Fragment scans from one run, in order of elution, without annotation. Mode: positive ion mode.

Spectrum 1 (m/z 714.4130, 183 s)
#Ion m/z,INTENSITY
177.093,26.54
195.102,10.83
227.173,9.33
346.148,19.30
468.261,10.90
488.245,8.54
696.401,21.02
697.386,14.78
712.410,9.97
714.414,100.00

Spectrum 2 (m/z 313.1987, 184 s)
#Ion m/z,INTENSITY
103.053,6.55
119.085,5.72
120.083,20.42
121.091,5.82
123.117,8.11
207.135,5.51
260.063,6.86
295.187,12.27
311.184,38.57
313.197,100.00

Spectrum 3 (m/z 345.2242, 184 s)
#Ion m/z,INTENSITY
99.043,3.38
108.054,2.98
121.102,3.18
123.107,2.85
146.124,2.62
181.015,3.35
216.120,2.65
327.215,2.45
343.170,2.32
345.224,100.00

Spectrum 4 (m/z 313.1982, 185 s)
#Ion m/z,INTENSITY
120.083,8.42
135.072,5.04
145.046,4.64
159.066,6.87
174.125,5.21
202.111,6.41
295.185,9.05
303.197,4.81
311.184,55.42
313.198,100.00

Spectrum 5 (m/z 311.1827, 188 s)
#Ion m/z,INTENSITY
135.072,5.65
143.074,5.52
146.115,6.96
151.113,5.32
159.117,5.32
187.120,6.63
197.097,7.42
227.143,5.58
309.164,13.27
311.182,100.00

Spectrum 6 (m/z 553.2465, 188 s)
#Ion m/z,INTENSITY
169.044,4.36
220.103,11.40
271.049,4.80
285.086,5.05
301.129,6.85
311.172,6.54
495.252,18.63
496.244,4.61
551.276,6.98
553.246,100.00

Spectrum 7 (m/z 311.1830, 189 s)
#Ion m/z,INTENSITY
102.093,11.05
116.107,7.59
145.051,11.91
190.951,9.22
200.145,10.47
204.040,8.64
251.136,7.68
309.103,7.40
309.166,10.57
311.181,100.00

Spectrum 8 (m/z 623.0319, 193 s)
#Ion m/z,INTENSITY
393.970,17.73
413.977,11.70
415.971,12.11
455.987,18.55
475.994,18.92
477.989,35.39
540.006,89.76
541.008,11.05
558.017,27.73
623.032,100.00

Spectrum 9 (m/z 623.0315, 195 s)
#Ion m/z,INTENSITY
331.954,12.26
393.970,20.44
413.977,13.49
415.972,14.04
455.988,17.70
475.992,21.92
477.989,37.79
540.005,95.06
558.017,33.37
623.032,100.00

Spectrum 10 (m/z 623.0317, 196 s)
#Ion m/z,INTENSITY
393.970,18.69
413.976,13.03
415.973,13.98
455.986,18.86
475.994,23.35
477.990,35.00
540.005,91.32
541.006,10.40
558.016,33.41
623.031,100.00

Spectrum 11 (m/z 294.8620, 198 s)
#Ion m/z,INTENSITY
102.093,21.03
123.118,31.40
145.049,22.60
159.068,10.63
202.108,100.00
203.112,8.35
216.122,41.85
227.140,11.02
245.149,18.49
293.170,7.12

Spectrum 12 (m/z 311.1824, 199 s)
#Ion m/z,INTENSITY
120.057,32.06
122.057,25.34
123.116,27.15
145.051,27.64
159.066,20.29
202.109,61.18
216.122,16.80
243.093,8.26
309.167,11.33
311.184,100.00

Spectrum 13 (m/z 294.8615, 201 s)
#Ion m/z,INTENSITY
102.093,20.21
123.119,17.09
145.050,17.70
159.068,6.75
202.108,63.13
216.123,34.86
236.055,53.47
237.062,9.60
245.148,11.02
293.126,100.00

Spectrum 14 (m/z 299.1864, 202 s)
#Ion m/z,INTENSITY
96.083,87.01
172.041,52.39
189.094,35.69
190.050,33.54
198.102,41.43
202.108,49.61
216.123,38.48
219.068,40.65
266.118,100.00
284.131,33.37

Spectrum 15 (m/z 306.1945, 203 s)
#Ion m/z,INTENSITY
96.084,38.87
100.114,25.02
132.103,54.64
146.120,51.61
172.039,31.98
202.106,41.26
266.117,100.00
280.137,27.95
284.129,26.54
304.190,74.02

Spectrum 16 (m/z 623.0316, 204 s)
#Ion m/z,INTENSITY
393.970,22.81
413.976,13.59
415.972,12.84
449.243,19.89
455.988,17.72
475.994,21.62
477.989,39.90
540.006,100.00
558.017,32.10
623.032,100.00

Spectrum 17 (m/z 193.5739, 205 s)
#Ion m/z,INTENSITY
102.095,70.70
107.053,74.12
125.986,51.71
130.000,55.18
130.079,56.05
135.044,100.00
149.064,62.06
151.070,57.76
167.065,76.71
186.952,52.59

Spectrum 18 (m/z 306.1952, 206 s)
#Ion m/z,INTENSITY
96.083,47.19
100.114,19.38
132.102,18.86
146.118,61.43
172.041,12.62
202.108,13.93
266.117,100.00
280.134,40.11
284.129,43.29
292.167,16.00

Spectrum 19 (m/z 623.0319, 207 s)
#Ion m/z,INTENSITY
393.971,21.44
413.977,12.87
415.972,13.90
449.242,18.77
455.988,19.15
475.993,20.79
477.989,39.02
540.006,97.84
558.017,31.27
623.032,100.00

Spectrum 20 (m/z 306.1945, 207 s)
#Ion m/z,INTENSITY
96.082,31.59
100.114,14.33
132.103,12.14
146.120,53.12
172.039,10.52
200.143,9.42
266.118,100.00
267.119,11.36
280.130,22.52
284.129,16.42

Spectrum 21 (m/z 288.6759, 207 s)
#Ion m/z,INTENSITY
100.114,12.78
123.120,19.95
146.120,19.80
202.107,76.22
204.067,45.85
215.045,11.57
230.068,35.77
266.118,16.11
270.117,14.62
287.139,100.00

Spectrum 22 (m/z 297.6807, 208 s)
#Ion m/z,INTENSITY
100.117,15.44
123.116,26.71
145.051,30.42
146.117,22.18
159.068,14.87
188.141,13.72
202.109,100.00
203.111,22.07
216.121,29.57
295.194,12.57

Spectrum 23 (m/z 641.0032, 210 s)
#Ion m/z,INTENSITY
285.051,7.64
293.116,8.50
297.126,6.86
369.114,6.48
517.996,11.21
562.015,9.38
602.017,100.00
603.043,9.38
622.037,11.69
641.005,16.91

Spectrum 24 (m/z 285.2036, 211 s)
#Ion m/z,INTENSITY
95.090,6.65
123.119,18.41
145.050,54.74
146.054,10.17
202.107,100.00
203.110,12.41
216.099,7.04
228.123,7.27
245.149,11.25
285.203,86.08

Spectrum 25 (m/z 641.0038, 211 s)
#Ion m/z,INTENSITY
148.039,6.62
153.089,7.98
186.084,6.79
196.000,6.79
240.054,9.42
566.320,9.42
582.021,13.24
602.020,100.00
603.035,9.59
639.347,9.08

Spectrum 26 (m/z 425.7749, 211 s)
#Ion m/z,INTENSITY
123.123,16.50
124.121,8.80
202.108,100.00
203.109,12.37
228.122,15.93
245.152,18.04
284.181,10.91
285.185,27.86
324.219,14.18
327.236,9.31

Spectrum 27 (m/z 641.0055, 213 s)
#Ion m/z,INTENSITY
175.077,14.12
188.111,13.57
258.168,19.12
302.101,12.46
455.986,12.88
540.009,18.29
602.027,100.00
603.018,13.99
615.179,14.54
622.026,13.44

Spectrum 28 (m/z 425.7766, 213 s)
#Ion m/z,INTENSITY
202.107,100.00
203.112,14.50
228.124,12.68
245.148,15.05
250.070,77.20
284.186,14.78
285.180,15.05
324.217,14.05
402.203,13.87
425.775,19.70

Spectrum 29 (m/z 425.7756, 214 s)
#Ion m/z,INTENSITY
123.117,13.81
202.109,54.69
203.111,7.09
204.066,7.75
222.045,8.58
245.152,6.68
250.072,100.00
284.186,10.27
284.685,8.54
285.184,7.16

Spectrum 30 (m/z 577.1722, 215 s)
#Ion m/z,INTENSITY
347.109,19.96
359.065,88.09
360.072,68.26
361.078,18.95
433.085,23.00
434.080,14.27
450.107,71.83
451.098,55.62
468.118,100.00
469.114,32.86

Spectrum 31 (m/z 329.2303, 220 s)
#Ion m/z,INTENSITY
99.047,2.98
102.094,4.04
123.119,5.48
145.051,2.18
159.069,2.15
202.107,16.06
203.112,2.53
216.123,2.70
282.281,2.08
329.229,100.00

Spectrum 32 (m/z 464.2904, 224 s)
#Ion m/z,INTENSITY
190.161,3.01
220.095,2.05
350.056,1.79
392.235,1.62
393.195,1.50
393.249,2.68
417.251,1.73
419.264,3.87
433.245,1.55
464.290,100.00

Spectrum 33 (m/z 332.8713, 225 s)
#Ion m/z,INTENSITY
123.114,13.20
145.051,44.26
159.067,31.05
202.110,77.25
203.113,17.76
216.123,100.00
228.124,22.95
245.150,32.89
316.104,11.57
325.224,13.20

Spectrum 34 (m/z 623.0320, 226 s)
#Ion m/z,INTENSITY
393.971,23.48
413.976,15.00
415.972,13.16
455.987,19.33
475.993,23.91
477.989,40.41
540.006,100.00
541.008,12.43
558.017,32.61
623.032,92.04

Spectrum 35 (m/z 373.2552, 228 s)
#Ion m/z,INTENSITY
156.996,3.44
173.078,8.97
202.106,18.84
203.109,8.51
212.917,3.44
283.049,6.67
301.053,5.14
327.065,4.43
345.083,8.09
373.254,100.00

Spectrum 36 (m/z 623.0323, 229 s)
#Ion m/z,INTENSITY
393.970,22.08
413.977,15.36
415.971,13.38
455.987,19.37
475.992,20.15
477.990,39.42
540.006,100.00
541.008,10.61
558.017,31.46
623.032,92.24

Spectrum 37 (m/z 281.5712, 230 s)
#Ion m/z,INTENSITY
123.117,20.84
143.093,13.33
145.050,28.03
202.107,100.00
228.123,16.25
238.066,13.13
245.151,17.02
251.067,30.03
252.077,50.24
255.078,13.85

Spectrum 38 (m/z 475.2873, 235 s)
#Ion m/z,INTENSITY
217.107,3.04
275.110,100.00
276.113,12.81
277.116,3.42
417.280,4.44
439.264,20.61
440.266,6.01
457.277,58.20
458.278,15.44
475.287,88.62

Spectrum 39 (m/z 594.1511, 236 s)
#Ion m/z,INTENSITY
102.091,6.96
147.078,5.96
231.075,57.37
232.082,9.48
292.107,6.04
321.096,6.12
336.085,26.10
337.078,6.04
364.082,100.00
365.088,14.93

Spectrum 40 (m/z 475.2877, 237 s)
#Ion m/z,INTENSITY
261.131,5.46
275.109,100.00
276.116,13.49
383.205,3.90
399.270,3.23
439.270,15.17
440.273,7.57
457.275,52.54
458.282,10.72
475.288,94.68

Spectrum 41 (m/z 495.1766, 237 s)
#Ion m/z,INTENSITY
110.102,5.74
119.088,5.54
130.066,100.00
131.070,13.46
133.089,5.54
160.065,6.49
198.052,6.77
203.101,6.22
216.127,5.54
417.044,5.61

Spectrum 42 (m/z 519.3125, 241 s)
#Ion m/z,INTENSITY
261.130,4.87
305.155,12.51
319.136,56.59
320.144,13.66
461.317,7.89
483.275,4.68
484.295,4.87
501.304,28.47
502.305,6.16
519.314,100.00

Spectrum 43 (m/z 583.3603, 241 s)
#Ion m/z,INTENSITY
123.118,15.92
176.092,7.98
202.108,8.78
213.119,12.99
216.124,100.00
217.128,14.93
369.238,49.29
370.241,11.23
558.014,14.89
583.359,22.42

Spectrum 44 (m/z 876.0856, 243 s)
#Ion m/z,INTENSITY
255.062,100.00
256.063,17.76
257.076,2.90
273.074,2.10
622.031,2.01
644.008,35.64
645.017,8.54

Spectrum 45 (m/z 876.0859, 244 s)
#Ion m/z,INTENSITY
255.063,100.00
256.068,22.12
349.212,7.89
382.182,6.92
397.108,6.92
469.183,7.12
644.011,34.13
646.043,7.21
650.014,7.69
873.350,6.73

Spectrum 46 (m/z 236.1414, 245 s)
#Ion m/z,INTENSITY
96.024,3.92
123.117,3.78
124.117,3.65
136.053,53.42
137.055,2.73
138.051,9.95
142.123,100.00
143.128,18.38
164.107,2.43
202.106,2.62

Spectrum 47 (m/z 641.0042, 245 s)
#Ion m/z,INTENSITY
466.202,8.14
510.238,8.14
540.001,14.03
602.022,100.00
603.038,15.03
622.027,9.69
623.027,7.51
637.417,21.45
638.417,32.93
639.423,16.65

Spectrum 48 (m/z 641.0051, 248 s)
#Ion m/z,INTENSITY
207.066,9.67
309.157,7.45
339.206,7.70
517.993,8.05
582.021,8.22
601.937,7.53
602.020,100.00
603.030,10.44
637.446,7.45
640.997,15.06

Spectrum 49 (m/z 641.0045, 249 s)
#Ion m/z,INTENSITY
177.112,8.56
221.131,9.59
248.091,8.45
395.232,8.45
468.254,9.59
540.008,10.96
582.019,17.58
602.022,100.00
603.025,26.93
622.039,10.96

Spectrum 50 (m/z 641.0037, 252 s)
#Ion m/z,INTENSITY
228.937,14.28
231.160,13.24
311.048,22.91
351.208,16.52
389.083,11.61
602.024,100.00
602.968,15.03
603.021,18.15
637.970,15.03
641.003,43.75

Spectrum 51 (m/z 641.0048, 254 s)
#Ion m/z,INTENSITY
110.072,13.82
342.154,13.16
431.229,10.27
449.245,20.92
515.220,9.21
590.319,28.56
602.022,100.00
608.334,17.63
639.376,61.96
640.999,10.92

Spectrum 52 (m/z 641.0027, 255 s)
#Ion m/z,INTENSITY
106.996,14.43
296.080,19.42
431.232,13.87
450.260,17.48
590.317,33.01
591.313,16.50
602.023,100.00
603.018,12.48
608.333,23.44
639.361,53.27

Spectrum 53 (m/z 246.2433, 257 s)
#Ion m/z,INTENSITY
102.093,14.06
106.089,14.31
121.105,14.98
159.116,6.99
180.173,8.23
188.036,14.06
202.214,9.48
226.175,6.57
228.232,37.52
246.241,100.00

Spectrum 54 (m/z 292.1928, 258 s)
#Ion m/z,INTENSITY
185.060,10.55
202.107,39.70
203.110,7.25
213.054,83.15
214.059,10.31
216.124,10.15
241.048,15.66
245.081,100.00
246.088,12.19
273.077,27.98

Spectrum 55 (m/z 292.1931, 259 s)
#Ion m/z,INTENSITY
123.116,46.61
145.053,46.00
202.108,100.00
213.053,77.20
214.055,20.29
216.122,47.24
245.082,99.37
246.087,28.10
273.078,30.40
284.184,21.12

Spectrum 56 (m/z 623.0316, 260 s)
#Ion m/z,INTENSITY
393.971,21.19
413.976,14.69
415.972,14.27
455.986,20.40
475.994,22.53
477.989,36.94
540.006,100.00
541.006,12.16
558.017,30.90
623.031,91.07

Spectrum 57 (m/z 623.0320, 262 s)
#Ion m/z,INTENSITY
393.969,23.32
413.976,12.55
415.971,13.20
455.986,17.72
475.993,21.61
477.989,40.75
540.006,100.00
541.010,14.25
558.015,32.80
623.032,99.82

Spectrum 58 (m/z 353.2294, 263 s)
#Ion m/z,INTENSITY
102.095,15.54
109.105,6.49
121.109,6.19
123.119,15.36
195.097,4.80
202.105,22.22
247.084,5.83
302.074,5.16
351.193,6.19
353.230,100.00

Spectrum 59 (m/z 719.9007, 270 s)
#Ion m/z,INTENSITY
147.114,18.48
184.072,15.89
214.082,15.48
258.181,100.00
289.116,17.97
405.251,31.01
406.255,15.15
492.283,57.42
493.282,18.30
605.367,28.96

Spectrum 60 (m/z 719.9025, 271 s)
#Ion m/z,INTENSITY
145.061,15.30
184.072,36.11
240.170,13.06
258.183,100.00
259.182,13.61
271.104,14.28
405.249,32.52
415.157,15.42
492.283,41.67
605.364,23.63

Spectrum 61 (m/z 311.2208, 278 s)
#Ion m/z,INTENSITY
109.103,12.40
131.082,10.43
133.106,12.71
159.008,8.89
175.148,8.47
184.089,9.92
186.087,8.37
200.071,100.00
209.132,11.98
214.085,35.84

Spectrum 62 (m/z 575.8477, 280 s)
#Ion m/z,INTENSITY
120.082,25.56
240.174,19.68
258.181,100.00
259.183,19.86
261.199,15.43
264.132,14.66
274.118,53.03
292.128,18.52
492.285,15.91
496.351,13.31

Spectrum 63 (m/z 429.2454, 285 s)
#Ion m/z,INTENSITY
123.117,3.06
133.065,3.23
183.122,2.62
202.107,5.63
231.085,42.58
232.091,4.62
371.245,3.31
411.234,6.73
427.240,2.64
429.246,100.00

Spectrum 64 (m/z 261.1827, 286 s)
#Ion m/z,INTENSITY
102.094,11.79
109.103,5.41
120.086,4.87
121.103,5.35
124.117,6.24
132.086,5.55
154.948,4.73
202.108,11.58
237.993,5.00
261.184,100.00

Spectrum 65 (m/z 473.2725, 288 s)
#Ion m/z,INTENSITY
159.119,8.16
189.161,6.72
217.101,9.05
223.151,6.31
275.110,86.08
276.114,11.04
282.119,6.10
415.258,16.53
471.255,13.10
473.275,100.00

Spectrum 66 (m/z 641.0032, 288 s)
#Ion m/z,INTENSITY
98.086,11.67
151.025,12.76
216.118,13.02
257.082,10.99
335.226,11.13
359.054,23.21
457.154,16.55
540.019,14.79
602.024,100.00
640.994,13.16

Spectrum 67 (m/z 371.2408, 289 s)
#Ion m/z,INTENSITY
102.093,8.25
173.082,4.17
187.057,10.79
219.171,12.45
302.196,4.91
353.227,43.70
354.229,6.14
355.956,3.02
362.274,8.69
371.240,100.00

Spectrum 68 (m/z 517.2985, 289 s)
#Ion m/z,INTENSITY
175.116,4.28
261.132,7.77
261.193,6.93
305.181,4.63
319.137,73.54
320.139,12.01
459.281,4.10
499.287,4.81
515.292,21.45
517.297,100.00

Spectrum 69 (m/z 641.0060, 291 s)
#Ion m/z,INTENSITY
137.137,10.15
216.125,8.87
245.127,10.50
297.987,10.62
493.158,9.33
563.257,10.85
582.017,10.50
598.446,9.69
602.034,100.00
603.032,10.97

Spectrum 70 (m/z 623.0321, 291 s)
#Ion m/z,INTENSITY
393.970,19.08
413.976,14.66
415.973,14.36
455.987,21.02
475.993,20.30
477.990,36.31
540.006,100.00
541.008,12.11
558.017,32.38
623.032,95.74

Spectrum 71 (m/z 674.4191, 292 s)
#Ion m/z,INTENSITY
127.037,2.00
185.099,100.00
186.103,13.72
229.088,7.33
230.097,12.05
349.195,3.15
630.435,11.20
631.433,4.41
632.430,3.02
674.421,4.68

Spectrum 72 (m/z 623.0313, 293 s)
#Ion m/z,INTENSITY
331.953,13.33
393.970,25.18
413.976,16.45
415.972,14.12
455.986,22.54
475.992,23.59
477.988,42.37
540.006,100.00
558.016,34.65
623.032,91.42

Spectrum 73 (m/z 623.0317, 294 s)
#Ion m/z,INTENSITY
331.953,11.98
393.969,21.48
413.976,13.80
415.973,13.61
455.986,20.35
475.993,23.65
477.989,40.73
540.006,100.00
558.016,32.64
623.032,95.53

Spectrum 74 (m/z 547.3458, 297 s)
#Ion m/z,INTENSITY
224.037,6.54
305.156,5.07
363.162,60.89
364.166,9.22
471.325,4.14
489.338,5.18
529.334,62.30
530.337,21.18
531.338,3.16
547.344,100.00

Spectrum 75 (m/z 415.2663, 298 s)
#Ion m/z,INTENSITY
187.067,4.71
188.083,4.49
203.058,4.49
231.081,17.42
313.213,4.76
331.215,5.53
397.252,25.37
413.142,5.20
413.248,6.08
415.264,100.00

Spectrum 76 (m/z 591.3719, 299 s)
#Ion m/z,INTENSITY
349.184,1.16
407.188,17.35
408.190,4.31
515.352,1.57
533.362,3.37
534.362,1.17
573.362,39.75
574.363,10.42
575.367,1.85
591.371,100.00

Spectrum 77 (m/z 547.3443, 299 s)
#Ion m/z,INTENSITY
224.036,8.18
363.163,43.53
364.167,8.78
365.170,2.88
471.340,4.26
489.340,5.49
529.334,51.12
530.336,17.00
531.354,3.64
547.346,100.00

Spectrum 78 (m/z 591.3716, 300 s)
#Ion m/z,INTENSITY
110.074,2.46
351.194,2.51
407.192,21.94
408.188,2.87
504.102,2.51
573.360,32.64
574.360,11.04
575.371,3.56
589.361,4.16
591.374,100.00

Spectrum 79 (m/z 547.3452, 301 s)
#Ion m/z,INTENSITY
305.157,4.84
363.162,52.93
364.163,7.89
471.334,5.42
489.341,3.93
490.344,1.69
529.335,58.98
530.342,15.36
531.341,4.51
547.346,100.00

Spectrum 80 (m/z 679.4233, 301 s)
#Ion m/z,INTENSITY
495.244,4.53
496.252,0.92
513.982,0.64
603.410,0.62
621.422,2.31
622.425,0.83
661.415,16.24
662.418,6.51
663.419,0.71
679.425,100.00

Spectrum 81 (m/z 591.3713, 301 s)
#Ion m/z,INTENSITY
349.183,2.70
407.190,18.76
408.194,3.53
515.360,2.01
533.366,3.32
573.362,36.43
574.364,10.93
575.369,3.29
591.372,100.00

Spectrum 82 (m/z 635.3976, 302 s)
#Ion m/z,INTENSITY
216.123,1.42
451.216,9.85
452.216,3.13
577.396,3.02
578.394,1.61
617.387,16.54
618.388,10.54
619.396,1.61
622.046,1.47
635.398,100.00

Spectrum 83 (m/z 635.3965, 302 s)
#Ion m/z,INTENSITY
393.212,0.83
451.214,11.00
452.216,2.24
559.381,1.91
577.392,2.28
578.404,0.90
617.386,28.34
618.391,8.08
619.391,1.41
635.398,100.00

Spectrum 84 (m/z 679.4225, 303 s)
#Ion m/z,INTENSITY
237.061,0.98
495.240,3.67
496.232,1.56
596.339,0.91
603.417,1.53
621.439,1.50
661.412,12.56
662.415,4.24
663.424,1.64
679.424,100.00

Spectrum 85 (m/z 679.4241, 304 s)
#Ion m/z,INTENSITY
103.043,0.56
495.241,4.03
496.246,1.39
603.400,0.51
621.423,2.16
622.418,0.72
661.411,14.90
662.415,5.38
663.413,0.80
679.423,100.00

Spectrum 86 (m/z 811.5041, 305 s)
#Ion m/z,INTENSITY
203.105,3.69
210.136,3.32
351.214,3.83
355.150,3.41
385.150,3.92
431.229,3.65
531.266,4.25
622.038,4.57
650.143,3.56
811.500,100.00

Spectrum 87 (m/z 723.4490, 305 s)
#Ion m/z,INTENSITY
103.041,1.11
163.092,0.59
216.122,0.55
539.265,2.14
665.431,1.13
666.449,0.83
705.440,14.34
706.444,3.46
707.451,1.41
723.449,100.00

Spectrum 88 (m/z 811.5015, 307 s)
#Ion m/z,INTENSITY
181.122,1.60
241.145,1.71
368.152,1.75
385.265,1.87
504.206,1.93
511.299,1.78
753.498,2.25
793.510,2.13
794.500,1.91
811.504,100.00

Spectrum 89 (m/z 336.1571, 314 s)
#Ion m/z,INTENSITY
105.074,7.51
123.118,18.40
124.113,52.05
125.116,8.03
136.053,100.00
137.058,9.08
138.050,36.65
202.109,7.81
221.063,7.89
331.221,8.71

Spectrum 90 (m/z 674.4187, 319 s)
#Ion m/z,INTENSITY
142.019,3.99
186.070,5.69
201.094,18.93
202.099,5.46
245.083,100.00
246.087,15.22
247.080,4.09

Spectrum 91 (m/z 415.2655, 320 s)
#Ion m/z,INTENSITY
110.074,14.77
119.085,14.83
183.115,5.85
197.136,9.28
202.110,5.09
221.128,7.56
231.086,21.74
355.266,5.19
397.259,13.21
415.269,100.00

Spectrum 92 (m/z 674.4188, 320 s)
#Ion m/z,INTENSITY
142.019,4.79
186.069,6.40
201.091,25.61
202.097,4.60
205.091,3.76
244.074,6.53
245.083,100.00
246.090,27.44
247.083,3.63
261.109,5.79

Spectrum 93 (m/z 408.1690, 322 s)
#Ion m/z,INTENSITY
121.030,28.66
149.060,100.00
150.065,12.73
167.069,9.46
217.084,14.72
259.048,46.92
287.080,18.99
297.100,9.96
315.112,52.00
316.115,7.59

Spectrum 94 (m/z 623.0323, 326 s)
#Ion m/z,INTENSITY
331.953,13.20
393.970,23.66
413.977,16.27
415.972,15.02
455.987,22.52
475.993,22.01
477.989,37.57
540.006,100.00
558.018,36.97
623.031,84.26

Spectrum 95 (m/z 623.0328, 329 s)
#Ion m/z,INTENSITY
393.971,20.04
413.976,13.44
415.971,12.49
455.986,21.23
475.992,20.32
477.989,34.27
540.006,100.00
541.007,10.99
558.015,32.22
623.031,94.53

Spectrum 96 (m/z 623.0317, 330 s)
#Ion m/z,INTENSITY
318.301,12.53
331.952,12.04
393.970,21.97
413.976,14.00
455.986,19.28
475.992,22.28
477.988,37.02
540.005,100.00
558.017,30.28
623.032,93.94

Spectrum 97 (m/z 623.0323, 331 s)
#Ion m/z,INTENSITY
393.970,21.95
413.977,13.87
415.970,13.38
455.988,20.68
475.992,23.09
477.989,38.61
540.005,93.36
541.008,10.49
558.017,31.28
623.032,100.00

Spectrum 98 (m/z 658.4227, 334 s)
#Ion m/z,INTENSITY
127.032,11.99
185.098,31.13
186.106,71.14
188.101,5.45
230.096,100.00
231.099,8.20
578.413,16.65
579.416,11.16
614.434,7.10
615.446,5.59

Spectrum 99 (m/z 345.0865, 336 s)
#Ion m/z,INTENSITY
102.096,11.77
202.107,8.03
247.084,5.82
252.055,9.23
275.081,70.56
276.086,12.51
277.091,7.56
303.075,27.10
304.081,10.57
345.085,100.00

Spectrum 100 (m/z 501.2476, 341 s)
#Ion m/z,INTENSITY
137.062,4.57
149.095,3.52
155.071,5.55
167.075,4.24
181.050,100.00
182.052,11.82
187.112,4.78
233.116,12.11
251.128,21.52
337.278,8.80

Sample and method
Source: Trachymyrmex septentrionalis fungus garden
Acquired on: maXis
Extract: dichloromethane:methanol 2:1
Material: ant trash material
Method: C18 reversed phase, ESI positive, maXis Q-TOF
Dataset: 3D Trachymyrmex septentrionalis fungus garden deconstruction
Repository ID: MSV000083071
